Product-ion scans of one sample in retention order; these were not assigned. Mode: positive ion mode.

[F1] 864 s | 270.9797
135.004 = 1.000
176.119 = 0.111
203.000 = 0.078
212.240 = 0.127
213.120 = 0.086
226.900 = 0.066
233.078 = 0.090

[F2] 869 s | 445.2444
90.977 = 0.045
107.045 = 0.039
124.092 = 0.052
132.990 = 0.056
135.004 = 0.072
158.969 = 0.061
160.966 = 0.041
184.975 = 0.032
199.000 = 0.046
207.106 = 0.030
216.925 = 0.054
226.954 = 0.035
242.933 = 0.043
246.953 = 0.041
258.058 = 0.043
312.311 = 0.048
315.099 = 0.033
331.130 = 0.035
379.104 = 0.039
387.218 = 0.056
399.235 = 0.184
400.906 = 0.035
401.235 = 0.048
402.003 = 0.028
415.306 = 0.039
437.903 = 0.032
439.187 = 0.024
443.088 = 0.024
443.163 = 0.030
443.229 = 0.026
443.287 = 0.197
443.358 = 0.030
445.243 = 1.000

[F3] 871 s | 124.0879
123.038 = 0.021
123.058 = 0.051
123.091 = 0.123
123.941 = 0.006
123.966 = 0.103
124.087 = 1.000
124.119 = 0.025

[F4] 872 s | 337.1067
88.998 = 0.090
103.051 = 0.138
107.085 = 0.086
111.117 = 0.172
135.005 = 0.090
140.963 = 0.075
234.972 = 0.082
244.005 = 0.056
252.002 = 0.119
254.988 = 0.086
270.982 = 0.261
335.187 = 0.075
335.244 = 0.097
335.313 = 0.093
337.111 = 1.000

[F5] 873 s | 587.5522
80.949 = 0.008
132.989 = 0.010
169.986 = 0.009
200.949 = 0.009
242.929 = 0.013
244.269 = 0.010
244.834 = 0.010
254.895 = 0.011
260.886 = 0.010
270.251 = 0.008
272.145 = 0.012
287.182 = 0.009
292.094 = 0.015
302.934 = 0.008
310.322 = 0.013
312.226 = 0.016
316.919 = 0.011
329.099 = 0.010
350.023 = 0.010
422.876 = 0.009
442.189 = 0.014
487.312 = 0.010
508.304 = 0.013
514.316 = 0.008
525.468 = 0.009
530.517 = 0.010
543.348 = 0.009
559.066 = 0.015
559.130 = 0.010
575.608 = 0.014
577.463 = 0.011
583.884 = 0.010
584.479 = 0.030
585.544 = 0.010
587.552 = 1.000

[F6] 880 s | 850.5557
86.095 = 0.183
146.984 = 0.622
162.960 = 0.072
164.991 = 0.070
181.108 = 0.082
184.076 = 0.587
185.079 = 0.092
186.089 = 0.058
226.956 = 0.058
441.246 = 0.063
551.504 = 0.057
577.528 = 0.175
599.451 = 0.057
599.515 = 0.180
600.494 = 0.082
649.525 = 0.182
666.496 = 0.058
671.506 = 0.108
672.511 = 0.067
673.536 = 0.057
722.231 = 0.060
723.498 = 0.349
724.457 = 0.067
724.497 = 0.062
778.560 = 0.087
782.570 = 1.000
783.563 = 0.531
784.578 = 0.096
795.492 = 0.199
796.483 = 0.086
808.003 = 0.125
831.492 = 0.070
846.643 = 0.062
847.489 = 0.104
848.524 = 0.091
850.553 = 0.897

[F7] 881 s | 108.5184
74.887 = 0.167
87.002 = 0.170
88.003 = 0.117
89.010 = 0.129
93.049 = 0.133
96.011 = 0.326
97.010 = 0.508
98.014 = 1.000
105.015 = 0.114
106.016 = 0.212
107.017 = 0.208

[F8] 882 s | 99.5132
74.938 = 0.059
83.997 = 0.037
87.006 = 0.045
88.005 = 0.366
92.949 = 0.070
93.953 = 0.026
94.002 = 0.037
96.010 = 0.067
97.010 = 1.000
98.008 = 0.146

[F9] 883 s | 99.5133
74.937 = 0.037
78.999 = 0.034
87.005 = 0.370
88.005 = 0.207
89.005 = 0.023
94.930 = 0.023
96.012 = 0.244
97.010 = 1.000
97.130 = 0.020
98.007 = 0.086

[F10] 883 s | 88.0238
78.000 = 0.500
85.991 = 0.409
86.006 = 0.682
88.024 = 1.000

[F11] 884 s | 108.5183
77.999 = 0.052
85.947 = 0.023
86.008 = 0.089
86.958 = 0.021
87.004 = 1.000
87.106 = 0.030
88.005 = 0.040
89.935 = 0.031
95.011 = 0.048
96.010 = 0.819
96.074 = 0.026
97.009 = 0.065
98.014 = 0.210
99.014 = 0.138
99.948 = 0.028
101.011 = 0.021
104.136 = 0.025
105.017 = 0.172
106.020 = 0.060

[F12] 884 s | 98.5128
78.002 = 0.198
86.007 = 0.225
87.004 = 0.969
88.005 = 0.270
89.003 = 0.106
89.962 = 0.072
90.944 = 0.099
95.013 = 0.177
96.010 = 1.000
97.009 = 0.597

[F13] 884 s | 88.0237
77.999 = 1.000
86.003 = 0.462

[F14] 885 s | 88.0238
77.999 = 0.157
79.064 = 0.157
86.006 = 1.000

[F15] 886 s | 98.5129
78.000 = 0.029
85.992 = 0.026
86.010 = 0.035
87.005 = 0.942
87.032 = 0.038
87.089 = 0.047
88.006 = 0.034
88.024 = 0.072
90.010 = 0.028
90.946 = 0.036
95.015 = 0.076
95.967 = 0.031
96.010 = 1.000
96.125 = 0.028
97.011 = 0.198

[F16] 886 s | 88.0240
75.001 = 0.170
77.984 = 0.197
78.003 = 0.165
85.951 = 0.170
86.008 = 1.000
86.100 = 0.117

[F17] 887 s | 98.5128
78.000 = 0.025
86.008 = 0.082
87.005 = 0.654
87.036 = 0.021
88.005 = 0.035
88.025 = 0.042
90.949 = 0.045
95.011 = 0.058
95.026 = 0.021
96.010 = 1.000
97.011 = 0.057

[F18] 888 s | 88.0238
78.000 = 0.187
85.006 = 0.117
86.005 = 1.000

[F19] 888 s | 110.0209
77.998 = 0.061
86.007 = 0.084
87.005 = 1.000
90.947 = 0.026
95.010 = 0.045
96.010 = 0.781
97.011 = 0.043
98.014 = 0.168
99.014 = 0.259
99.946 = 0.037
105.015 = 0.055
107.020 = 0.020
108.019 = 0.024
110.020 = 0.106

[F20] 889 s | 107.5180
86.007 = 1.000
87.005 = 0.298
90.950 = 0.087
93.020 = 0.139
95.011 = 0.961
96.009 = 0.505
97.950 = 0.111
98.015 = 0.303
99.012 = 0.144

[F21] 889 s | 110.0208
77.999 = 0.088
86.007 = 0.080
87.005 = 1.000
95.013 = 0.068
96.010 = 0.783
97.011 = 0.058
98.015 = 0.151
99.013 = 0.248
99.948 = 0.032
105.016 = 0.066
106.017 = 0.030
108.020 = 0.020
110.020 = 0.067

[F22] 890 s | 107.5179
75.009 = 0.144
77.001 = 0.144
77.999 = 0.124
86.008 = 1.000
87.004 = 0.358
89.955 = 0.085
93.020 = 0.308
95.012 = 0.990
95.932 = 0.209
96.014 = 0.189
98.013 = 0.299
99.861 = 0.085
100.016 = 0.129
104.019 = 0.214
105.012 = 0.308
105.940 = 0.095

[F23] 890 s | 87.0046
79.993 = 0.309
84.015 = 0.250
87.005 = 1.000

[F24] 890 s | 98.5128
78.000 = 0.084
86.005 = 0.046
87.005 = 0.892
88.007 = 0.021
90.948 = 0.090
95.013 = 0.038
96.011 = 1.000
97.011 = 0.068

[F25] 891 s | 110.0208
78.000 = 0.061
86.007 = 0.051
87.005 = 1.000
88.005 = 0.034
90.949 = 0.031
95.013 = 0.037
96.010 = 0.786
97.010 = 0.044
98.014 = 0.149
99.014 = 0.294
99.950 = 0.030
105.016 = 0.073
108.020 = 0.054
110.021 = 0.066

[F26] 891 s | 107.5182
85.009 = 0.228
86.008 = 1.000
87.004 = 0.196
87.030 = 0.209
88.952 = 0.133
89.953 = 0.127
92.881 = 0.297
93.021 = 0.354
95.013 = 0.766
96.013 = 0.494
96.049 = 0.127
98.012 = 0.184
105.018 = 0.247

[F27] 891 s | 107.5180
76.999 = 0.218
79.022 = 0.207
86.007 = 1.000
87.005 = 0.117
88.951 = 0.218
93.021 = 0.282
95.012 = 0.681
96.010 = 0.500
97.008 = 0.122
98.014 = 0.505
105.016 = 0.340

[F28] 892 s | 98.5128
77.998 = 0.037
86.008 = 0.028
87.004 = 0.728
90.948 = 0.055
95.011 = 0.039
96.010 = 1.000
97.011 = 0.078

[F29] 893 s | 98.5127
77.998 = 0.033
86.009 = 0.060
86.983 = 0.026
87.004 = 0.944
88.006 = 0.025
90.948 = 0.063
96.010 = 1.000
97.010 = 0.053

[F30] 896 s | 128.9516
86.945 = 0.128
86.966 = 0.112
87.004 = 0.197
88.992 = 0.133
90.946 = 0.154
96.962 = 0.192
102.013 = 0.144
108.959 = 0.085
111.042 = 0.165
114.971 = 0.627
117.936 = 0.213
117.986 = 0.181
118.084 = 0.085
118.953 = 0.160
119.002 = 0.160
119.017 = 0.192
119.961 = 0.106
128.952 = 1.000

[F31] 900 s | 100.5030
74.938 = 0.029
78.000 = 0.046
78.987 = 0.048
79.022 = 0.098
87.005 = 1.000
88.003 = 0.226
88.025 = 0.105
89.004 = 0.121
90.948 = 0.236
91.946 = 0.050
92.955 = 0.067
96.011 = 0.929
97.010 = 0.489
98.009 = 0.109
98.984 = 0.080

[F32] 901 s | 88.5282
77.999 = 0.151
87.005 = 1.000

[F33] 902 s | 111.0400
78.001 = 0.031
86.009 = 0.063
87.005 = 1.000
88.006 = 0.063
89.001 = 0.046
90.947 = 0.076
96.010 = 0.446
96.107 = 0.022
97.011 = 0.138
98.012 = 0.030
99.015 = 0.047
99.949 = 0.083
100.018 = 0.023
100.949 = 0.036
105.015 = 0.039
106.018 = 0.052
107.012 = 0.040
109.024 = 0.024

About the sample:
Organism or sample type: Mus musculus
Instrument: Bruker impact HD (Q-TOF)
Preparation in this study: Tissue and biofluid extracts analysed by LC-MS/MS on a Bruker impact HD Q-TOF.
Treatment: saline (vehicle control)
Time: embryonic day 17.5
Material: fetal brain
Title: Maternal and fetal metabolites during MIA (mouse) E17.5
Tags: Microbiome, pregnancy, fetomaternal
